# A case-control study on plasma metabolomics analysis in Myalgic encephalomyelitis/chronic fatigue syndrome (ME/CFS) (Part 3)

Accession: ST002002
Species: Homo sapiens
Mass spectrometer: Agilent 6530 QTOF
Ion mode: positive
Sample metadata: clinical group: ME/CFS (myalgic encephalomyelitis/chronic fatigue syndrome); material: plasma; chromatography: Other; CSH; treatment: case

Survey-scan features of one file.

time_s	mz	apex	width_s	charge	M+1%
331	1494.143	2.7e4	4	1	103
331	1533.121	1.4e4	4	1	87
332	840.526	1.8e4	5	1	53
332	799.602	1.7e4	11	1	30
332	818.634	1.5e4	6	1	55
333	1520.160	3.0e5	4	1	96
333	1542.146	1.7e4	4	1	95
333	760.583	3.2e6	6	1	50
333	782.569	1.2e5	5	-	-
333	783.591	6.0e4	5	-	-
333	1584.131	1.6e4	4	1	95
333	756.582	1.0e4	6	-	-
335	1570.175	1.7e5	4	1	101
335	746.573	1.3e4	5	-	-
335	1634.147	1.1e4	4	1	102
335	1592.157	1.0e4	4	1	105
336	810.599	1.4e6	6	1	55
336	832.582	5.0e4	6	1	59
337	1620.191	6.5e4	4	1	102
337	1646.204	1.5e4	3	1	97
337	890.541	1.0e4	5	1	49
338	836.615	1.5e5	6	1	56
338	552.431	1.3e4	5	1	43
338	868.647	9.8e3	5	1	79
340	782.592	1.8e4	5	-	-
340	1623.203	1.8e4	7	1	55
340	733.619	1.1e4	6	-	-
340	1596.191	7.2e4	5	1	88
340	1546.173	3.3e4	5	1	90
340	522.596	1.4e4	6	1	45
340	610.184	1.0e4	4	1	61
342	1698.058	1.2e4	6	-	-
342	786.599	3.9e6	6	1	53
342	1572.191	3.9e5	5	1	99
342	808.582	1.5e5	6	-	-
342	809.596	7.9e4	5	-	-
342	1636.159	2.4e4	5	1	102
342	1594.172	2.3e4	4	1	118
342	748.584	1.6e4	6	1	43
342	758.581	1.2e4	6	-	-
342	867.544	1.2e4	7	-	-
342	809.083	1.2e4	5	-	-
344	1576.201	2.1e4	5	1	31
344	1699.058	1.3e4	6	-	-
344	1697.056	1.2e4	7	-	-
344	866.540	2.1e4	7	-	-
344	380.279	1.1e4	45	1	25
344	868.543	1.0e4	6	-	-
345	769.557	1.6e4	5	-	-
345	768.555	3.5e4	5	1	49
345	745.618	2.0e4	6	1	52
345	844.652	1.8e4	8	1	68
345	492.404	1.1e4	24	-	-
347	718.572	3.0e4	6	1	60
347	796.618	3.0e4	15	-	-
347	820.619	1.4e4	9	1	48
352	774.599	4.8e4	7	1	50
352	744.580	4.0e4	6	-	-
352	836.614	3.8e4	5	1	52
352	624.638	1.9e4	6	1	41
353	812.615	4.5e5	5	1	54
353	720.589	4.5e4	5	1	45
353	834.599	1.4e4	6	1	62
353	794.601	3.3e4	7	1	60
353	776.585	1.1e4	6	-	-
354	668.618	2.3e4	6	-	-
355	634.540	1.5e4	6	1	49
355	685.434	2.1e4	5	1	54
356	707.490	9.7e4	5	1	56
356	722.524	3.4e4	5	1	50
356	669.621	1.2e4	6	-	-
356	750.557	1.6e6	5	1	52
356	764.574	7.1e5	5	1	54
356	663.453	5.2e5	5	1	49
356	778.588	8.5e4	5	1	56
356	1342.921	7.1e4	4	1	95
356	736.542	6.1e4	5	1	54
356	680.479	4.3e4	5	1	53
356	746.604	3.8e4	8	-	-
356	792.596	1.0e4	5	1	59
357	1325.894	1.9e4	4	1	96
357	848.505	1.1e4	6	1	66
358	753.567	4.7e4	5	1	18
358	1214.978	1.4e4	4	1	114
358	738.550	9.8e3	5	1	23
358	747.608	1.7e4	9	1	36
359	574.516	1.8e4	5	-	-
359	534.523	7.0e4	5	1	44
360	552.534	1.9e5	5	1	40
360	653.654	2.8e4	4	1	44
360	639.638	5.2e4	5	1	45
360	596.571	3.9e4	4	1	50
361	796.620	6.4e4	7	1	57
361	770.604	1.5e4	8	1	61
363	822.635	1.7e4	8	-	-
363	800.617	1.2e4	8	1	62
364	838.631	5.3e4	6	1	57
366	759.636	1.8e5	6	1	50
367	122.056	1.3e4	12	-	-
368	772.620	3.1e4	7	1	57
